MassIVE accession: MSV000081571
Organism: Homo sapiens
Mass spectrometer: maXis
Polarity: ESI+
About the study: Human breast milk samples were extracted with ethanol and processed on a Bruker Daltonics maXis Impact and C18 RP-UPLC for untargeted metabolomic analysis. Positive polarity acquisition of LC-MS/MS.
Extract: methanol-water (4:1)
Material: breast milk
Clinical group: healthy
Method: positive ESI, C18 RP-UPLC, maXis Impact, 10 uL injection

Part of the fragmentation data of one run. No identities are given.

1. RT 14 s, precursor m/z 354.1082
MZ                   RelativeIntensity
-----------------------------------------
143.019              191
161.028              199
169.029              181
173.028              168
183.050              227
185.030              326
187.043              261
197.032              199
203.038              318
221.048              213
227.042              247
245.051              999
263.060              565
305.074              275

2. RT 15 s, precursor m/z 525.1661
MZ                   RelativeIntensity
-----------------------------------------
174.044              472
183.051              615
184.073              363
192.055              235
245.052              424
255.071              343
263.059              558
264.076              639
305.071              999
345.101              428
347.080              314
354.106              876
365.091              498
383.101              214

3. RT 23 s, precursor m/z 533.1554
MZ                   RelativeIntensity
-----------------------------------------
182.034              218
191.038              470
200.044              195
261.027              54
263.059              264
272.065              478
279.039              80
281.071              283
321.050              147
344.084              142
353.091              392
362.096              999
363.106              51
381.068              50

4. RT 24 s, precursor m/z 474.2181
MZ                   RelativeIntensity
-----------------------------------------
86.097               538
130.053              52
132.078              597
132.102              999
133.105              152
134.043              190
145.056              79
163.058              69
163.081              52
219.016              53
241.122              66
280.085              70
365.106              61

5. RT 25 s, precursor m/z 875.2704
MZ                   RelativeIntensity
-----------------------------------------
353.091              52
362.097              999
363.099              69
533.153              123
533.658              47

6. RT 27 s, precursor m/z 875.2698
MZ                   RelativeIntensity
-----------------------------------------
353.092              48
362.096              999
363.099              66
533.156              129
533.656              37
534.160              20

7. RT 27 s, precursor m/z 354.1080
MZ                   RelativeIntensity
-----------------------------------------
127.035              216
143.016              159
163.044              153
167.024              156
185.029              374
187.043              320
197.029              184
203.035              253
221.049              199
245.050              999
246.051              281
263.061              737
264.061              199
305.071              428

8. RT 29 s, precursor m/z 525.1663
MZ                   RelativeIntensity
-----------------------------------------
174.043              688
183.050              899
184.072              871
192.055              545
245.051              515
255.070              631
263.060              466
264.075              470
273.081              353
305.070              999
336.097              431
345.103              439
347.084              274
354.107              524

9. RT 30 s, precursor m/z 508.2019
MZ                   RelativeIntensity
-----------------------------------------
103.056              48
120.081              999
121.084              51
131.049              57
138.054              21
149.058              56
163.059              29
166.087              566
167.090              70
365.104              108

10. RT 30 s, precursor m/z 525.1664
MZ                   RelativeIntensity
-----------------------------------------
165.059              250
174.045              444
182.078              250
183.051              193
184.074              999
245.048              309
255.072              504
305.075              368
336.098              216
345.100              491
347.082              224
354.105              286
365.100              395
383.104              175

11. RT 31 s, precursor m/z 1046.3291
MZ                   RelativeIntensity
-----------------------------------------
163.059              25
325.112              66
343.126              68
362.096              999
363.098              69
364.093              29
365.107              159
533.155              392
533.657              166
534.163              42
534.656              27

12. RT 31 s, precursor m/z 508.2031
MZ                   RelativeIntensity
-----------------------------------------
103.060              30
120.082              999
121.084              135
131.049              47
145.047              71
149.059              84
163.059              24
166.086              832
167.094              63
168.099              32
263.060              33
279.039              30
344.086              33
365.103              233

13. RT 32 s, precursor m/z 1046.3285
MZ                   RelativeIntensity
-----------------------------------------
145.051              24
163.061              51
325.117              39
326.118              27
343.122              53
362.097              999
363.099              109
365.105              233
533.154              409
533.656              194
534.157              76
534.655              31

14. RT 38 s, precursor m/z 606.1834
MZ                   RelativeIntensity
-----------------------------------------
263.060              237
264.067              350
271.055              77
272.060              172
273.077              68
279.042              137
302.075              87
321.054              109
353.093              464
362.096              999
363.062              98
365.109              215
435.122              240
483.109              97

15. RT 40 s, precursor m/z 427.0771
MZ                   RelativeIntensity
-----------------------------------------
124.993              81
161.010              176
177.010              109
189.001              122
194.992              80
201.005              202
203.023              101
207.021              82
219.019              218
231.022              115
261.028              371
279.037              999
280.037              84
297.052              178

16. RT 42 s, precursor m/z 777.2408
MZ                   RelativeIntensity
-----------------------------------------
191.030              87
255.064              83
277.005              150
321.059              90
329.042              94
353.081              176
362.094              716
365.102              136
379.030              120
397.043              173
433.034              92
435.020              101
435.125              999
436.129              111

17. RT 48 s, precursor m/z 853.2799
MZ                   RelativeIntensity
-----------------------------------------
204.086              415
337.084              70
345.050              74
365.102              399
419.068              62
500.534              58
508.150              92
511.164              999
512.168              286
513.164              74
518.613              70
572.129              64
602.409              60
622.016              72

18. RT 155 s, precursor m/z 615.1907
MZ                   RelativeIntensity
-----------------------------------------
269.907              30
279.090              28
301.073              118
337.104              999
338.108              205
339.047              28
346.414              27
408.318              37
415.957              26
452.303              29
453.990              25
468.261              35
500.994              29
536.057              31

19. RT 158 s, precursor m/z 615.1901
MZ                   RelativeIntensity
-----------------------------------------
149.020              55
279.100              63
300.001              63
301.068              249
303.052              71
337.102              999
338.109              256
344.994              58
388.887              72
418.021              85
446.002              60
455.011              58
483.500              64
558.015              57

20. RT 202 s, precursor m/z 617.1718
MZ                   RelativeIntensity
-----------------------------------------
216.996              596
226.919              454
234.988              504
290.003              797
318.963              474
393.967              611
408.909              651
455.983              706
477.230              439
519.033              535
540.003              999
540.054              490
558.044              908
595.562              510

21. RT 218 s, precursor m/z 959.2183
MZ                   RelativeIntensity
-----------------------------------------
169.138              30
183.149              221
189.122              58
211.144              342
212.151              29
286.176              999
287.179              146
385.242              40
386.248              30
787.611              29
830.633              29
858.403              57
858.653              49
858.897              64

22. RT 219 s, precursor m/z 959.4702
MZ                   RelativeIntensity
-----------------------------------------
171.114              50
183.148              250
189.124              77
211.144              255
212.146              46
286.176              999
287.180              247
385.245              128
730.338              34
830.385              38
830.896              34
858.405              58
858.675              32
858.922              69

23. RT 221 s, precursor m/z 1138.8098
MZ                   RelativeIntensity
-----------------------------------------
126.053              81
139.067              74
183.149              150
189.125              75
211.144              113
233.159              84
286.176              999
880.913              80
1038.274             79
1043.001             68
1067.266             71
1077.914             63
1091.552             64
1138.800             204

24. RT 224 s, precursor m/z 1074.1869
MZ                   RelativeIntensity
-----------------------------------------
183.148              279
211.142              171
212.148              72
286.176              999
287.175              123
315.127              54
385.244              79
812.340              52
813.362              65
840.837              54
902.421              57
939.761              58
979.123              61
979.457              53

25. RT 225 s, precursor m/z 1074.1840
MZ                   RelativeIntensity
-----------------------------------------
183.149              175
189.123              60
204.088              64
211.149              67
213.154              39
286.175              999
287.180              95
341.134              38
385.242              68
621.384              41
776.524              40
940.108              40
978.801              52
979.124              107

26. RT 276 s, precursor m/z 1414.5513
MZ                   RelativeIntensity
-----------------------------------------
183.149              999
185.165              283
211.148              308
213.160              741
226.119              250
310.213              795
354.179              511
366.136              267
423.300              420
453.246              500
552.312              303
1361.269             338
1361.527             375
1414.556             902

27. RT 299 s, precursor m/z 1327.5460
MZ                   RelativeIntensity
-----------------------------------------
183.148              308
211.143              433
217.135              175
226.118              999
268.166              258
323.172              268
367.234              211
410.240              246
436.255              375
453.244              211
480.315              158
566.333              171
578.302              162
624.366              217

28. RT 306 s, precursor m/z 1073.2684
MZ                   RelativeIntensity
-----------------------------------------
183.151              386
198.124              262
211.145              503
226.119              999
323.172              240
436.246              388
453.247              208
511.290              222
533.311              205
598.310              295
624.374              268
640.378              333
640.896              249
753.436              290

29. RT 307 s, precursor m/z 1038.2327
MZ                   RelativeIntensity
-----------------------------------------
120.082              228
183.149              498
197.130              232
198.121              179
211.144              404
226.118              999
233.128              187
245.130              145
268.168              172
354.178              184
436.262              155
473.230              167
511.287              168
776.460              151

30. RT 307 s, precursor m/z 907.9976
MZ                   RelativeIntensity
-----------------------------------------
129.102              252
136.077              385
169.133              407
183.149              598
197.127              257
198.120              358
211.145              333
226.119              999
227.122              390
339.203              233
340.164              233
448.225              240
480.319              279
598.307              268
